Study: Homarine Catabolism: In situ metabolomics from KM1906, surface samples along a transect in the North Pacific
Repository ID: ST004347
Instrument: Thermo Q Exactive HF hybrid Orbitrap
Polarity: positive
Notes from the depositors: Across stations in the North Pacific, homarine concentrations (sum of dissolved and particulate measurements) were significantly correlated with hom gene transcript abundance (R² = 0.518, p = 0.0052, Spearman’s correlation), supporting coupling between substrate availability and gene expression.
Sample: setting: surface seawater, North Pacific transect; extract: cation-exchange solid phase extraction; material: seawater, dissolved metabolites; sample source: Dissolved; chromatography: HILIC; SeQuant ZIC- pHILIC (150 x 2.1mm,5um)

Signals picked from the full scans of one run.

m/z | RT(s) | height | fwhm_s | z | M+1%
283.165 | 96 | 2.8e4 | 8 | - | -
302.196 | 96 | 2.6e4 | 8 | - | -
104.107 | 96 | 2.5e4 | 7 | - | -
251.223 | 96 | 1.7e4 | 49 | - | -
171.138 | 97 | 8.0e4 | 10 | - | -
280.212 | 97 | 7.8e4 | 8 | - | -
313.996 | 97 | 7.0e4 | 17 | - | -
199.133 | 97 | 5.9e4 | 17 | - | -
236.072 | 97 | 5.8e4 | 11 | - | -
258.207 | 97 | 5.3e4 | 7 | - | -
221.154 | 97 | 5.0e4 | 10 | - | -
153.128 | 97 | 4.6e4 | 26 | - | -
391.961 | 97 | 4.3e4 | 7 | - | -
396.917 | 97 | 4.1e4 | 44 | - | -
286.202 | 97 | 3.9e4 | 23 | - | -
314.233 | 97 | 3.4e4 | 13 | - | -
192.123 | 97 | 3.4e4 | 6 | - | -
296.207 | 97 | 3.4e4 | 10 | - | -
272.222 | 97 | 2.6e4 | 8 | - | -
213.113 | 97 | 2.6e4 | 9 | - | -
493.328 | 97 | 2.6e4 | 9 | - | -
160.023 | 97 | 2.5e4 | 23 | - | -
304.248 | 97 | 2.4e4 | 62 | - | -
252.181 | 98 | 9.2e4 | 9 | - | -
294.952 | 98 | 8.1e4 | 19 | - | -
157.123 | 98 | 7.8e4 | 10 | - | -
216.160 | 98 | 7.2e4 | 12 | - | -
209.154 | 98 | 7.2e4 | 18 | - | -
287.179 | 98 | 6.5e4 | 14 | - | -
105.070 | 98 | 5.1e4 | 38 | - | -
354.099 | 98 | 5.0e4 | 14 | - | -
211.170 | 98 | 4.3e4 | 14 | - | -
283.133 | 98 | 4.1e4 | 10 | - | -
274.165 | 98 | 3.6e4 | 12 | - | -
199.054 | 98 | 3.4e4 | 23 | - | -
209.117 | 98 | 3.3e4 | 9 | - | -
326.254 | 98 | 3.3e4 | 8 | - | -
269.175 | 98 | 3.1e4 | 12 | - | -
254.175 | 98 | 3.0e4 | 5 | - | -
248.164 | 98 | 3.0e4 | 8 | - | -
175.097 | 98 | 2.9e4 | 5 | - | -
179.143 | 98 | 2.9e4 | 9 | - | -
99.081 | 98 | 2.3e4 | 9 | - | -
330.264 | 98 | 2.0e4 | 9 | - | -
330.228 | 98 | 1.8e4 | 9 | - | -
172.170 | 99 | 7.7e4 | 11 | - | -
233.112 | 99 | 7.3e4 | 9 | - | -
183.138 | 99 | 6.6e4 | 16 | - | -
225.149 | 99 | 6.2e4 | 17 | - | -
261.110 | 99 | 4.6e4 | 10 | - | -
244.155 | 99 | 4.2e4 | 21 | - | -
207.138 | 99 | 4.1e4 | 11 | - | -
251.164 | 99 | 3.6e4 | 15 | - | -
249.170 | 99 | 3.2e4 | 6 | - | -
203.107 | 99 | 3.0e4 | 10 | - | -
161.133 | 99 | 2.6e4 | 10 | - | -
125.060 | 99 | 1.8e4 | 6 | - | -
98.985 | 100 | 8.8e4 | 9 | - | -
221.138 | 100 | 8.7e4 | 8 | - | -
252.217 | 100 | 8.2e4 | 6 | - | -
177.149 | 100 | 7.7e4 | 8 | - | -
155.070 | 100 | 6.1e4 | 9 | - | -
266.196 | 100 | 6.0e4 | 8 | - | -
309.227 | 100 | 4.8e4 | 9 | - | -
129.091 | 100 | 4.6e4 | 12 | - | -
205.123 | 100 | 2.9e4 | 9 | - | -
151.075 | 100 | 2.5e4 | 12 | - | -
197.154 | 101 | 6.6e4 | 14 | - | -
147.102 | 101 | 5.8e4 | 9 | - | -
235.169 | 101 | 4.1e4 | 12 | - | -
106.053 | 101 | 3.8e4 | 12 | - | -
159.031 | 101 | 3.3e4 | 22 | - | -
140.011 | 101 | 3.0e4 | 10 | - | -
167.143 | 101 | 2.9e4 | 10 | - | -
255.102 | 102 | 6.4e4 | 10 | - | -
135.081 | 102 | 3.6e4 | 29 | - | -
157.086 | 102 | 3.4e4 | 12 | - | -
186.185 | 102 | 3.1e4 | 21 | - | -
242.175 | 102 | 3.0e4 | 9 | - | -
193.159 | 102 | 2.8e4 | 18 | - | -
189.091 | 102 | 2.8e4 | 8 | - | -
228.232 | 102 | 2.7e4 | 4 | - | -
204.139 | 102 | 2.4e4 | 10 | - | -
177.112 | 103 | 5.9e4 | 8 | - | -
145.122 | 103 | 4.8e4 | 8 | - | -
233.079 | 103 | 4.6e4 | 6 | - | -
258.170 | 103 | 4.4e4 | 19 | - | -
143.107 | 103 | 4.4e4 | 13 | - | -
187.097 | 103 | 3.8e4 | 5 | - | -
113.060 | 103 | 3.5e4 | 19 | - | -
680.481 | 103 | 2.7e4 | 35 | - | -
324.217 | 103 | 2.7e4 | 6 | - | -
71.050 | 103 | 2.4e4 | 17 | - | -
356.280 | 103 | 2.4e4 | 5 | - | -
97.065 | 104 | 8.6e4 | 43 | - | -
273.254 | 104 | 7.1e4 | 13 | - | -
300.160 | 104 | 6.4e4 | 9 | - | -
288.138 | 104 | 4.9e4 | 7 | - | -
216.123 | 104 | 4.7e4 | 14 | - | -
232.191 | 104 | 4.6e4 | 14 | - | -
296.243 | 104 | 4.6e4 | 7 | - | -
260.186 | 104 | 3.7e4 | 14 | - | -
302.233 | 104 | 3.6e4 | 16 | - | -
187.133 | 104 | 3.2e4 | 20 | - | -
223.169 | 104 | 3.2e4 | 20 | - | -
227.128 | 104 | 2.6e4 | 24 | - | -
316.212 | 104 | 2.5e4 | 13 | - | -
111.044 | 105 | 9.2e4 | 14 | - | -
91.042 | 105 | 6.9e4 | 18 | - | -
237.091 | 105 | 6.8e4 | 9 | - | -
130.123 | 105 | 6.8e4 | 9 | - | -
178.123 | 105 | 6.6e4 | 11 | - | -
363.175 | 105 | 6.2e4 | 9 | - | -
123.044 | 105 | 5.5e4 | 7 | - | -
249.160 | 105 | 5.5e4 | 6 | - | -
127.112 | 105 | 5.4e4 | 9 | - | -
188.107 | 105 | 5.3e4 | 10 | - | -
133.101 | 105 | 5.2e4 | 18 | - | -
164.107 | 105 | 5.1e4 | 14 | - | -
232.154 | 105 | 4.8e4 | 20 | - | -
268.212 | 105 | 4.8e4 | 9 | - | -
288.217 | 105 | 4.6e4 | 21 | - | -
77.039 | 105 | 4.6e4 | 19 | - | -
268.041 | 105 | 4.3e4 | 6 | - | -
293.093 | 105 | 4.2e4 | 7 | - | -
179.107 | 105 | 4.1e4 | 14 | - | -
147.081 | 105 | 4.1e4 | 20 | - | -
227.591 | 105 | 4.0e4 | 10 | - | -
99.045 | 105 | 3.9e4 | 17 | - | -
294.191 | 105 | 3.5e4 | 15 | - | -
72.045 | 105 | 3.0e4 | 9 | - | -
243.243 | 105 | 2.4e4 | 8 | - | -
200.128 | 105 | 9.2e4 | 16 | - | -
237.170 | 105 | 7.9e4 | 6 | - | -
150.092 | 105 | 6.3e4 | 18 | - | -
237.149 | 105 | 5.7e4 | 18 | - | -
145.134 | 105 | 5.1e4 | 8 | - | -
227.164 | 105 | 4.9e4 | 18 | - | -
215.164 | 105 | 4.6e4 | 14 | - | -
243.055 | 105 | 4.4e4 | 21 | - | -
254.223 | 105 | 4.1e4 | 8 | - | -
274.049 | 105 | 3.8e4 | 9 | - | -
174.149 | 105 | 3.8e4 | 19 | - | -
192.102 | 105 | 3.7e4 | 6 | - | -
186.092 | 105 | 3.5e4 | 6 | - | -
222.149 | 105 | 3.4e4 | 18 | - | -
177.128 | 105 | 3.2e4 | 20 | - | -
173.117 | 105 | 3.2e4 | 12 | - | -
316.249 | 105 | 3.1e4 | 10 | - | -
175.076 | 105 | 2.6e4 | 6 | - | -
218.139 | 106 | 7.7e4 | 9 | - | -
89.072 | 106 | 7.7e4 | 11 | - | -
251.128 | 106 | 7.2e4 | 7 | - | -
137.096 | 106 | 6.3e4 | 13 | - | -
172.146 | 106 | 6.2e4 | 8 | - | -
303.174 | 106 | 5.9e4 | 6 | - | -
233.118 | 106 | 5.9e4 | 4 | - | -
226.144 | 106 | 5.7e4 | 36 | - | -
237.196 | 106 | 5.5e4 | 14 | - | -
182.081 | 106 | 5.5e4 | 7 | - | -
197.117 | 106 | 4.9e4 | 16 | - | -
181.086 | 106 | 4.6e4 | 15 | - | -
170.154 | 106 | 3.8e4 | 23 | - | -
154.123 | 107 | 8.8e4 | 13 | - | -
131.107 | 107 | 7.6e4 | 17 | - | -
379.332 | 107 | 5.6e4 | 6 | - | -
218.175 | 107 | 4.6e4 | 14 | - | -
113.097 | 107 | 4.5e4 | 8 | - | -
144.928 | 107 | 4.4e4 | 19 | - | -
268.155 | 107 | 4.3e4 | 9 | - | -
290.196 | 107 | 3.8e4 | 14 | - | -
195.123 | 107 | 3.6e4 | 17 | - | -
136.112 | 107 | 3.0e4 | 6 | - | -
188.165 | 107 | 2.9e4 | 13 | - | -
264.160 | 107 | 2.8e4 | 36 | - | -
229.144 | 107 | 2.5e4 | 18 | - | -
220.133 | 108 | 6.5e4 | 345 | - | -
93.070 | 108 | 5.6e4 | 18 | - | -
159.102 | 108 | 3.6e4 | 6 | - | -
288.290 | 108 | 2.9e4 | 25 | - | -
206.118 | 108 | 2.7e4 | 6 | - | -
274.201 | 109 | 9.1e4 | 15 | - | -
300.170 | 109 | 8.9e4 | 12 | - | -
186.149 | 109 | 7.1e4 | 19 | - | -
81.071 | 109 | 5.0e4 | 43 | - | -
146.118 | 109 | 5.0e4 | 7 | - | -
179.092 | 109 | 4.3e4 | 4 | - | -
204.123 | 109 | 3.9e4 | 22 | - | -
227.594 | 109 | 3.7e4 | 25 | - | -
318.239 | 109 | 3.0e4 | 9 | - | -
224.149 | 109 | 3.0e4 | 11 | - | -
318.028 | 109 | 2.8e4 | 22 | - | -
347.180 | 109 | 2.7e4 | 6 | - | -
139.076 | 110 | 9.2e4 | 9 | - | -
196.118 | 110 | 7.9e4 | 6 | - | -
139.112 | 110 | 7.6e4 | 30 | - | -
182.118 | 110 | 6.6e4 | 24 | - | -
176.107 | 110 | 5.8e4 | 12 | - | -
346.175 | 110 | 5.1e4 | 9 | - | -
135.117 | 110 | 4.3e4 | 28 | - | -
